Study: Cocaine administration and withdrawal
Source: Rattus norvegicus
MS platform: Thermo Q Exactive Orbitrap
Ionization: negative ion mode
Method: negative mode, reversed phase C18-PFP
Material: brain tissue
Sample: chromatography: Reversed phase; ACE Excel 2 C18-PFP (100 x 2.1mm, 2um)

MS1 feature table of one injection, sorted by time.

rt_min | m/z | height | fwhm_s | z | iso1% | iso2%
4.51 | 471.3 | 6.2e4 | 2 | 1 | 27 | -
4.53 | 333.3 | 3.1e5 | 2 | 1 | 20 | 4
4.60 | 157.0 | 5.0e4 | 2 | 1 | 15 | -
4.62 | 335.2 | 1.3e5 | 2 | 1 | 19 | 10
4.65 | 293.2 | 5.2e5 | 2 | 1 | 19 | 3
4.67 | 311.3 | 8.3e5 | 2 | 1 | 19 | 2
4.67 | 155.2 | 8.4e4 | 2 | - | - | -
4.67 | 333.3 | 7.7e4 | 2 | 1 | 24 | -
4.68 | 243.1 | 1.4e5 | 2 | 1 | 16 | 3
4.68 | 305.1 | 4.6e4 | 2 | 1 | 24 | -
4.71 | 335.3 | 7.6e4 | 2 | 1 | 22 | -
4.72 | 422.3 | 7.4e4 | 2 | 1 | 25 | -
4.72 | 357.2 | 4.6e4 | 2 | 1 | 23 | -
4.73 | 377.2 | 1.6e5 | 2 | 1 | 21 | 8
4.80 | 359.2 | 5.3e4 | 2 | 1 | 24 | -
4.81 | 380.0 | 1.1e5 | 2 | 1 | 29 | -
4.81 | 382.0 | 6.8e4 | 2 | 1 | 24 | 17
4.82 | 422.3 | 1.9e5 | 2 | 1 | 25 | 10
4.86 | 999.8 | 4.8e4 | 2 | - | - | -
4.86 | 313.3 | 4.2e5 | 2 | 1 | 20 | 3
4.86 | 541.3 | 3.3e5 | 2 | 1 | 25 | 8
4.86 | 277.2 | 6.3e4 | 2 | 1 | 31 | -
4.86 | 156.2 | 5.3e4 | 2 | - | - | -
4.88 | 361.3 | 1.4e5 | 2 | 1 | 23 | 5
4.89 | 397.2 | 8.7e4 | 2 | 1 | 16 | -
4.90 | 190.2 | 6.4e6 | 2 | 1 | 10 | 1
4.90 | 189.4 | 1.6e6 | 2 | - | - | -
4.90 | 241.2 | 3.7e5 | 3 | 1 | 12 | 3
4.90 | 188.4 | 1.9e5 | 2 | - | - | -
4.93 | 171.1 | 6.3e4 | 2 | 1 | 9 | -
4.93 | 297.2 | 6.3e4 | 2 | 1 | 23 | 11
4.93 | 376.3 | 5.3e4 | 2 | 1 | 40 | 13
4.94 | 422.3 | 1.7e5 | 2 | 1 | 25 | 12
4.98 | 412.9 | 5.9e4 | 2 | - | - | -
4.99 | 514.4 | 1.9e5 | 2 | 1 | 26 | 12
5.00 | 379.3 | 4.5e6 | 2 | 1 | 19 | 8
5.00 | 758.9 | 4.2e5 | 2 | - | - | -
5.00 | 781.4 | 2.4e5 | 1 | - | - | -
5.00 | 243.2 | 1.3e5 | 2 | - | - | -
5.00 | 401.2 | 6.3e4 | 2 | 1 | 23 | -
5.01 | 241.2 | 2.2e5 | 2 | 1 | 16 | -
5.01 | 809.5 | 1.0e5 | 2 | 1 | 40 | 18
5.02 | 407.3 | 1.3e6 | 2 | 1 | 26 | 4
5.02 | 837.6 | 1.3e5 | 2 | 1 | 57 | 20
5.02 | 491.1 | 7.4e4 | 2 | 1 | 35 | 10
5.02 | 816.4 | 6.4e4 | 3 | 1 | 21 | -
5.02 | 267.1 | 6.0e4 | 2 | - | - | -
5.03 | 223.2 | 1.0e5 | 2 | 1 | 18 | -
5.03 | 279.2 | 6.9e4 | 2 | 1 | 14 | -
5.03 | 316.1 | 5.3e4 | 2 | - | - | -
5.04 | 243.2 | 7.8e5 | 1 | 1 | 14 | 1
5.06 | 221.2 | 2.2e6 | 2 | 1 | 15 | -
5.06 | 269.2 | 2.3e5 | 3 | 1 | 19 | -
5.07 | 277.1 | 5.0e5 | 1 | 1 | 17 | -
5.07 | 197.1 | 1.5e5 | 2 | 1 | 15 | -
5.07 | 255.2 | 1.0e5 | 2 | 1 | 19 | -
5.07 | 327.3 | 7.3e4 | 3 | 1 | 25 | -
5.09 | 249.2 | 2.4e5 | 2 | 1 | 18 | 6
5.11 | 315.3 | 7.3e4 | 2 | - | - | -
5.12 | 271.3 | 3.0e5 | 3 | 1 | 18 | 4
5.12 | 112.0 | 1.3e5 | 233 | - | - | -
5.12 | 659.2 | 2.1e5 | 2 | 1 | 31 | -
5.12 | 241.2 | 1.4e5 | 2 | 1 | 21 | -
5.12 | 681.4 | 5.7e4 | 2 | 1 | 41 | -
5.13 | 317.2 | 2.6e5 | 2 | 1 | 18 | -
5.13 | 295.3 | 2.3e5 | 3 | 1 | 25 | -
5.14 | 635.3 | 1.2e6 | 2 | 1 | 29 | 6
5.14 | 657.3 | 2.1e5 | 2 | 1 | 30 | -
5.15 | 391.3 | 1.8e5 | 2 | 1 | 35 | 9
5.15 | 319.2 | 4.7e4 | 6 | 1 | 33 | -
5.16 | 223.2 | 2.6e6 | 2 | 1 | 15 | 2
5.16 | 247.1 | 1.4e7 | 1 | 1 | 15 | 2
5.16 | 363.2 | 1.1e6 | 1 | 1 | 23 | 10
5.16 | 211.2 | 3.2e5 | 1 | 1 | 18 | -
5.16 | 496.1 | 9.0e4 | 1 | 1 | 26 | -
5.17 | 199.2 | 1.7e6 | 1 | 1 | 13 | 1
5.17 | 298.3 | 1.3e5 | 1 | - | - | -
5.17 | 494.3 | 1.2e5 | 2 | 1 | 42 | -
5.18 | 661.3 | 1.0e6 | 2 | 1 | 29 | 8
5.18 | 683.3 | 2.0e5 | 2 | 1 | 30 | 11
5.18 | 330.2 | 1.4e5 | 2 | - | - | -
5.19 | 445.2 | 7.9e4 | 2 | 1 | 37 | -
5.20 | 843.6 | 8.0e4 | 3 | - | - | -
5.20 | 397.2 | 7.6e4 | 2 | - | - | -
5.20 | 927.2 | 4.7e4 | 3 | - | - | -
5.22 | 261.2 | 8.5e4 | 2 | - | - | -
5.22 | 265.2 | 7.1e4 | 2 | 1 | 15 | -
5.22 | 225.2 | 8.8e6 | 2 | 1 | 16 | 1
5.22 | 663.2 | 1.3e5 | 2 | 1 | 32 | -
5.22 | 286.2 | 7.5e4 | 3 | - | - | -
5.22 | 685.3 | 6.8e4 | 2 | - | - | -
5.23 | 249.2 | 2.2e7 | 2 | 1 | 18 | -
5.23 | 297.2 | 1.0e6 | 2 | 1 | 22 | -
5.23 | 498.8 | 7.4e5 | 1 | 1 | 38 | 8
5.23 | 281.3 | 3.0e5 | 5 | 1 | 30 | -
5.23 | 474.9 | 1.9e5 | 2 | 1 | 21 | -
5.23 | 273.2 | 1.4e5 | 2 | 1 | 20 | -
5.23 | 237.2 | 1.1e5 | 3 | 1 | 19 | -
5.23 | 501.4 | 9.7e4 | 3 | 1 | 50 | -
5.23 | 435.2 | 7.1e4 | 4 | 1 | 13 | -
5.23 | 398.4 | 5.1e4 | 8 | - | - | -
5.24 | 438.8 | 2.4e5 | 2 | 1 | 23 | -
5.24 | 354.9 | 9.5e4 | 6 | 1 | 22 | -
5.24 | 213.2 | 2.6e7 | 2 | 1 | 12 | 1
5.24 | 299.2 | 1.9e6 | 2 | 1 | 21 | 2
5.24 | 426.9 | 7.5e5 | 2 | - | - | -
5.24 | 462.6 | 2.6e5 | 3 | - | - | -
5.24 | 591.3 | 8.5e4 | 2 | 1 | 41 | -
5.24 | 833.4 | 6.0e4 | 6 | - | - | -
5.24 | 869.2 | 5.3e4 | 5 | - | - | -
5.24 | 333.3 | 4.5e4 | 4 | - | - | -
5.25 | 844.2 | 5.9e5 | 9 | 1 | 50 | -
5.25 | 385.1 | 7.4e4 | 2 | 1 | 13 | -
5.25 | 860.0 | 6.6e4 | 4 | 1 | 32 | -
5.25 | 927.7 | 6.2e4 | 6 | - | - | -
5.25 | 821.5 | 5.3e4 | 3 | 1 | 30 | -
5.25 | 832.3 | 5.0e4 | 3 | - | - | -
5.26 | 399.1 | 2.1e5 | 2 | 1 | 30 | 5
5.26 | 826.1 | 1.6e5 | 9 | 1 | 59 | -
5.26 | 840.0 | 1.1e5 | 4 | - | - | -
5.26 | 233.2 | 7.4e4 | 2 | - | - | -
5.26 | 928.1 | 6.2e4 | 6 | - | - | -
5.27 | 275.2 | 6.1e6 | 2 | 1 | 20 | -
5.27 | 263.2 | 1.1e5 | 2 | 1 | 30 | -
5.27 | 868.2 | 7.3e4 | 10 | - | - | -
5.27 | 311.2 | 5.2e5 | 2 | 1 | 24 | 8
5.28 | 542.2 | 1.5e5 | 1 | 1 | 28 | -
5.28 | 287.2 | 1.1e5 | 1 | - | - | -
5.28 | 928.9 | 5.4e4 | 3 | - | - | -
5.28 | 251.2 | 8.9e6 | 2 | 1 | 18 | -
5.28 | 239.2 | 2.3e6 | 1 | 1 | 15 | -
5.28 | 617.3 | 1.2e6 | 1 | 1 | 31 | -
5.28 | 858.2 | 3.0e5 | 2 | - | - | -
5.28 | 291.3 | 1.4e5 | 1 | 1 | 25 | -
5.28 | 502.6 | 5.9e4 | 2 | - | - | -
5.28 | 490.8 | 5.6e4 | 2 | 1 | 42 | -
5.28 | 519.3 | 5.2e4 | 1 | - | - | -
5.28 | 839.5 | 5.0e4 | 3 | - | - | -
5.29 | 593.3 | 9.8e5 | 2 | 1 | 32 | -
5.29 | 332.3 | 1.2e5 | 6 | - | - | -
5.29 | 503.3 | 5.7e4 | 3 | - | - | -
5.29 | 939.3 | 4.6e4 | 5 | 1 | 25 | -
5.29 | 283.3 | 4.5e4 | 3 | - | - | -
5.30 | 254.4 | 5.7e6 | 1 | 1 | 16 | -
5.30 | 479.4 | 1.1e5 | 2 | - | - | -
5.30 | 353.3 | 6.0e4 | 2 | - | - | -
5.30 | 272.9 | 4.7e4 | 1 | - | - | -
5.30 | 227.2 | 2.1e7 | 1 | 1 | 14 | 2
5.30 | 494.3 | 2.8e5 | 1 | - | - | -
5.30 | 455.9 | 1.4e5 | 1 | 1 | 14 | -
5.30 | 478.5 | 1.2e5 | 1 | - | - | -
5.30 | 552.5 | 8.3e4 | 2 | - | - | -
5.30 | 257.4 | 6.1e4 | 4 | - | - | -
5.30 | 289.3 | 5.8e4 | 4 | 1 | 25 | -
5.31 | 301.2 | 5.0e7 | 2 | 1 | 22 | 3
5.31 | 602.8 | 3.8e6 | 1 | - | - | -
5.31 | 569.3 | 6.4e5 | 2 | 1 | 37 | -
5.31 | 505.0 | 5.0e5 | 1 | 1 | 32 | -
5.31 | 504.4 | 3.8e5 | 2 | - | - | -
5.31 | 554.2 | 3.5e5 | 3 | - | - | -
5.31 | 604.8 | 3.2e5 | 2 | - | - | -
5.31 | 634.7 | 4.5e4 | 1 | - | - | -
5.31 | 277.3 | 3.4e7 | 2 | 1 | 18 | 2
5.31 | 578.8 | 2.8e6 | 2 | 1 | 44 | -
5.31 | 554.8 | 2.3e6 | 2 | 1 | 33 | -
5.31 | 578.0 | 7.0e5 | 2 | - | - | -
5.31 | 660.4 | 2.8e5 | 2 | 1 | 42 | -
5.31 | 385.0 | 7.2e4 | 1 | - | - | -
5.31 | 625.5 | 6.2e4 | 2 | - | - | -
5.31 | 818.4 | 4.5e4 | 6 | - | - | -
5.32 | 531.0 | 2.5e6 | 2 | 1 | 30 | -
5.32 | 265.3 | 4.0e5 | 3 | - | - | -
5.32 | 481.0 | 1.6e5 | 3 | - | - | -
5.32 | 841.2 | 8.7e4 | 2 | - | - | -
5.32 | 636.3 | 7.8e4 | 2 | 1 | 61 | -
5.33 | 325.2 | 9.6e5 | 2 | 1 | 16 | -
5.33 | 365.8 | 1.1e5 | 2 | - | - | -
5.33 | 253.2 | 1.2e8 | 2 | 1 | 16 | 2
5.33 | 506.9 | 2.9e7 | 2 | 1 | 27 | 4
5.33 | 619.4 | 2.5e6 | 2 | 1 | 24 | -
5.33 | 298.9 | 4.5e5 | 2 | - | - | -
5.33 | 293.2 | 1.2e5 | 2 | - | - | -
5.33 | 599.0 | 6.8e4 | 2 | - | - | -
5.33 | 365.0 | 4.9e4 | 2 | - | - | -
5.34 | 494.9 | 1.8e6 | 2 | 1 | 31 | 6
5.34 | 520.3 | 2.3e5 | 2 | - | - | -
5.34 | 585.4 | 7.5e4 | 4 | 1 | 61 | -
5.35 | 595.3 | 4.2e6 | 1 | 1 | 31 | 7
5.35 | 858.4 | 1.8e5 | 5 | - | - | -
5.35 | 612.2 | 1.3e5 | 4 | - | - | -
5.35 | 285.8 | 8.4e4 | 2 | - | - | -
5.35 | 518.4 | 6.4e4 | 4 | - | - | -
5.35 | 241.2 | 9.1e6 | 2 | 1 | 16 | 2
5.35 | 557.0 | 5.1e5 | 2 | - | - | -
5.35 | 315.2 | 1.7e5 | 1 | - | - | -
5.36 | 327.2 | 8.6e6 | 2 | 1 | 24 | -
5.36 | 631.2 | 4.3e5 | 2 | - | - | -
5.36 | 544.3 | 2.0e5 | 2 | - | - | -
5.36 | 534.0 | 1.8e5 | 2 | - | - | -
5.36 | 521.3 | 1.1e5 | 3 | - | - | -
